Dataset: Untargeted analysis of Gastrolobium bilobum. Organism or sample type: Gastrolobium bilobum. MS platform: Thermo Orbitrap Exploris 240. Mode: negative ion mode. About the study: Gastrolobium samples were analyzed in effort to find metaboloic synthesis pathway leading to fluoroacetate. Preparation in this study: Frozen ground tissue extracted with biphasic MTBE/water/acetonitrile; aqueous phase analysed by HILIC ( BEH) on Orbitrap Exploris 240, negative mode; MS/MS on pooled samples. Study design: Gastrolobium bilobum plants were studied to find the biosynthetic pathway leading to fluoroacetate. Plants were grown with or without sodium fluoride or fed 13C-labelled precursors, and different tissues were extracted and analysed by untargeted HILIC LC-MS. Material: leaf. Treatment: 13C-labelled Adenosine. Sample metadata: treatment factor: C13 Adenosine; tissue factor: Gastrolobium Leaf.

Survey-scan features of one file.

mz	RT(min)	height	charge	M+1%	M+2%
337.1731	0.19	4.0e5	1	15	-
209.1546	0.19	2.8e5	-	-	-
299.1500	0.19	2.6e5	1	15	-
320.1828	0.19	2.5e5	-	-	-
274.1772	0.19	2.5e5	-	-	-
310.1541	0.19	1.3e5	-	-	-
316.1400	0.19	1.1e5	-	-	-
436.2836	0.19	9.0e4	-	-	-
241.0392	0.19	8.3e4	-	-	-
199.0612	0.19	8.1e4	-	-	-
247.1189	0.19	6.6e4	-	-	-
349.8672	0.19	5.2e4	-	-	-
201.0492	0.19	5.0e5	1	6	-
219.0986	0.19	4.5e5	-	-	-
165.0557	0.19	3.3e5	-	-	-
463.3023	0.19	2.3e5	1	27	-
99.0200	0.19	2.2e5	-	-	-
356.1713	0.19	1.6e5	-	-	-
427.2449	0.19	1.1e5	-	-	-
233.1031	0.19	1.1e5	-	-	-
420.2883	0.19	1.1e5	1	42	-
415.2332	0.19	1.0e5	-	-	-
259.1187	0.19	9.8e4	-	-	-
478.2293	0.19	9.1e4	-	-	-
254.1398	0.19	7.7e4	-	-	-
245.0668	0.19	7.4e4	-	-	-
427.3432	0.19	6.2e4	-	-	-
209.0698	0.19	5.9e4	-	-	-
287.0443	0.19	5.9e4	-	-	-
237.0258	0.19	5.5e4	-	-	-
287.0865	0.19	5.4e4	-	-	-
475.1973	0.19	5.2e4	-	-	-
225.0769	0.19	5.1e4	-	-	-
231.0509	0.20	1.0e5	-	-	-
483.1620	0.20	1.0e5	-	-	-
68.0142	0.20	6.6e4	-	-	-
229.1809	0.20	5.4e4	-	-	-
349.2021	0.20	5.0e4	-	-	-
313.2021	0.20	4.0e5	-	-	-
453.2587	0.20	2.0e5	-	-	-
